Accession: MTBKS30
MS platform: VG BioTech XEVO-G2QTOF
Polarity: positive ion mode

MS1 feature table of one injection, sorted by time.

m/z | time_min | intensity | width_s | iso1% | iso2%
164.945 | 14.09 | 2.8e2 | 2 | - | -
241.880 | 14.10 | 1.7e2 | 7 | - | -
143.960 | 14.11 | 5.8e2 | 8 | 4 | -
100.932 | 14.11 | 2.2e2 | 5 | - | -
96.960 | 14.11 | 1.8e2 | 2 | - | -
161.967 | 14.11 | 1.6e2 | 3 | - | -
182.958 | 14.11 | 2.8e2 | 3 | - | -
140.998 | 14.11 | 1.4e2 | 3 | - | -
184.986 | 14.12 | 3.1e2 | 11 | - | -
182.961 | 14.12 | 2.2e2 | 8 | - | -
258.886 | 14.12 | 2.0e2 | 7 | - | -
158.001 | 14.13 | 1.9e2 | 7 | - | -
145.954 | 14.14 | 2.7e2 | 9 | - | -
187.963 | 14.14 | 2.0e2 | 8 | - | -
96.963 | 14.18 | 2.0e2 | 4 | - | -
143.957 | 14.19 | 5.0e2 | 15 | - | -
178.943 | 14.19 | 1.9e2 | 3 | - | -
153.126 | 14.19 | 1.6e2 | 2 | 13 | -
139.960 | 14.20 | 3.1e2 | 6 | - | -
169.970 | 14.22 | 1.4e2 | 10 | - | -
246.868 | 14.22 | 1.6e2 | 3 | - | -
164.946 | 14.23 | 2.7e2 | 6 | - | -
241.884 | 14.23 | 1.8e2 | 9 | - | -
89.938 | 14.23 | 1.6e2 | 8 | - | -
186.981 | 14.23 | 1.3e2 | 8 | - | -
107.950 | 14.24 | 5.1e2 | 4 | - | -
263.867 | 14.25 | 1.5e2 | 6 | - | -
145.929 | 14.26 | 4.4e2 | 18 | - | -
116.946 | 14.26 | 1.6e2 | 2 | - | -
140.999 | 14.26 | 1.4e2 | 2 | - | -
147.928 | 14.27 | 1.4e2 | 6 | - | -
161.969 | 14.28 | 1.6e2 | 12 | - | -
208.947 | 14.28 | 1.3e2 | 4 | - | -
202.953 | 14.28 | 1.4e2 | 6 | - | -
178.944 | 14.29 | 1.6e2 | 5 | - | -
140.995 | 14.29 | 1.5e2 | 4 | - | -
89.942 | 14.31 | 1.4e2 | 4 | - | -
100.930 | 14.31 | 1.3e2 | 6 | - | -
182.985 | 14.32 | 6.0e2 | 6 | - | -
156.965 | 14.32 | 3.4e2 | 6 | - | -
184.989 | 14.32 | 1.5e2 | 4 | - | -
235.869 | 14.32 | 1.5e2 | 4 | - | -
182.962 | 14.33 | 2.5e2 | 4 | - | -
148.976 | 14.34 | 1.4e2 | 2 | - | -
164.950 | 14.36 | 2.2e2 | 12 | - | -
158.001 | 14.37 | 1.8e2 | 8 | - | -
154.964 | 14.37 | 1.7e2 | 4 | - | -
145.930 | 14.38 | 4.7e2 | 14 | - | -
184.981 | 14.38 | 3.3e2 | 2 | - | -
142.966 | 14.38 | 1.6e2 | 2 | - | -
142.955 | 14.38 | 1.5e2 | 3 | - | -
89.940 | 14.38 | 1.5e2 | 4 | - | -
258.886 | 14.39 | 2.8e2 | 7 | - | -
202.950 | 14.39 | 1.3e2 | 4 | - | -
262.857 | 14.41 | 1.4e2 | 3 | - | -
131.974 | 14.41 | 1.3e2 | 4 | - | -
156.967 | 14.42 | 2.3e2 | 11 | - | -
187.959 | 14.42 | 1.6e2 | 4 | - | -
158.005 | 14.43 | 1.8e2 | 5 | - | -
164.942 | 14.43 | 2.1e2 | 5 | - | -
145.924 | 14.46 | 2.5e2 | 7 | - | -
128.970 | 14.46 | 1.9e2 | 6 | - | -
142.962 | 14.47 | 2.6e2 | 7 | - | -
136.947 | 14.47 | 1.6e2 | 5 | - | -
182.963 | 14.48 | 1.9e2 | 1 | - | -
161.967 | 14.49 | 1.6e2 | 2 | - | -
149.930 | 14.49 | 1.4e2 | 3 | - | -
164.946 | 14.50 | 1.4e2 | 2 | - | -
106.991 | 14.50 | 1.4e2 | 3 | - | -
97.969 | 14.52 | 5.4e2 | 2 | - | -
142.966 | 14.53 | 1.7e2 | 3 | - | -
182.987 | 14.53 | 4.0e2 | 3 | - | -
182.960 | 14.54 | 1.9e2 | 4 | - | -
171.993 | 14.55 | 1.8e2 | 4 | - | -
136.950 | 14.56 | 2.2e2 | 2 | - | -
172.980 | 14.56 | 1.3e2 | 2 | - | -
142.963 | 14.57 | 2.1e2 | 4 | - | -
184.986 | 14.57 | 2.8e2 | 13 | - | -
145.955 | 14.57 | 1.9e2 | 4 | - | -
187.963 | 14.61 | 2.1e2 | 7 | - | -
147.933 | 14.61 | 1.5e2 | 9 | - | -
112.956 | 14.61 | 1.3e2 | 4 | - | -
128.970 | 14.62 | 1.4e2 | 3 | - | -
89.941 | 14.62 | 1.4e2 | 8 | - | -
161.973 | 14.62 | 1.3e2 | 1 | - | -
178.941 | 14.63 | 1.3e2 | 4 | - | -
179.067 | 14.63 | 1.3e2 | 3 | - | -
136.952 | 14.64 | 2.4e2 | 3 | - | -
133.949 | 14.64 | 2.5e2 | 2 | - | -
171.990 | 14.66 | 1.5e2 | 6 | - | -
258.890 | 14.66 | 2.1e2 | 1 | - | -
182.961 | 14.67 | 2.3e2 | 2 | - | -
146.938 | 14.67 | 2.5e2 | 5 | - | -
158.001 | 14.67 | 2.0e2 | 7 | - | -
164.946 | 14.67 | 1.7e2 | 5 | - | -
178.947 | 14.68 | 1.8e2 | 9 | - | -
182.967 | 14.68 | 1.6e2 | 2 | - | -
182.984 | 14.70 | 3.8e2 | 17 | - | -
184.981 | 14.70 | 1.8e2 | 3 | - | -
156.968 | 14.70 | 1.6e2 | 7 | - | -
116.947 | 14.70 | 1.5e2 | 5 | - | -
142.960 | 14.70 | 3.6e2 | 4 | - | -
161.969 | 14.70 | 1.9e2 | 7 | - | -
159.967 | 14.71 | 6.6e2 | 6 | - | -
187.965 | 14.71 | 1.3e2 | 3 | - | -
145.953 | 14.71 | 2.2e2 | 6 | - | -
258.886 | 14.71 | 1.3e2 | 5 | - | -
159.970 | 14.72 | 2.7e2 | 4 | - | -
223.063 | 14.72 | 2.2e2 | 4 | - | -
154.968 | 14.72 | 1.6e2 | 4 | - | -
100.930 | 14.72 | 1.7e2 | 3 | - | -
145.932 | 14.76 | 3.7e2 | 3 | - | -
96.963 | 14.76 | 2.5e2 | 4 | - | -
184.991 | 14.76 | 2.0e2 | 4 | - | -
184.959 | 14.76 | 1.7e2 | 3 | - | -
158.003 | 14.78 | 2.6e2 | 7 | - | -
154.968 | 14.78 | 1.5e2 | 2 | - | -
259.888 | 14.78 | 1.4e2 | 2 | - | -
147.931 | 14.78 | 1.3e2 | 4 | - | -
146.936 | 14.79 | 2.9e2 | 6 | - | -
114.970 | 14.80 | 1.7e2 | 3 | - | -
139.960 | 14.81 | 2.5e2 | 2 | - | -
89.941 | 14.81 | 1.5e2 | 7 | - | -
159.961 | 14.81 | 3.6e2 | 3 | 20 | -
128.973 | 14.81 | 1.3e2 | 3 | - | -
164.942 | 14.83 | 1.3e2 | 2 | - | -
184.984 | 14.83 | 2.8e2 | 3 | - | -
114.973 | 14.83 | 1.3e2 | 2 | - | -
171.991 | 14.84 | 1.6e2 | 7 | - | -
158.001 | 14.84 | 1.5e2 | 5 | - | -
142.959 | 14.85 | 2.9e2 | 2 | - | -
96.960 | 14.86 | 3.9e2 | 4 | - | -
128.972 | 14.87 | 1.4e2 | 5 | - | -
187.962 | 14.87 | 1.4e2 | 3 | - | -
97.970 | 14.90 | 3.3e2 | 7 | - | -
107.955 | 14.90 | 2.1e2 | 4 | - | -
129.950 | 14.90 | 1.5e2 | 4 | - | -
171.996 | 14.90 | 1.3e2 | 5 | - | -
182.981 | 14.91 | 2.8e2 | 3 | - | -
202.951 | 14.91 | 1.6e2 | 3 | - | -
186.978 | 14.91 | 1.6e2 | 4 | - | -
114.971 | 14.91 | 1.4e2 | 3 | - | -
158.004 | 14.92 | 2.6e2 | 4 | - | -
187.959 | 14.92 | 1.6e2 | 1 | - | -
154.963 | 14.93 | 1.4e2 | 3 | - | -
156.966 | 14.94 | 2.1e2 | 4 | - | -
136.954 | 14.94 | 2.5e2 | 2 | - | -
142.962 | 14.96 | 3.3e2 | 3 | - | -
145.954 | 14.96 | 2.0e2 | 8 | - | -
171.988 | 14.97 | 1.7e2 | 2 | - | -
164.950 | 14.98 | 1.5e2 | 2 | - | -
147.935 | 14.98 | 1.6e2 | 2 | - | -
140.995 | 14.98 | 1.5e2 | 2 | - | -
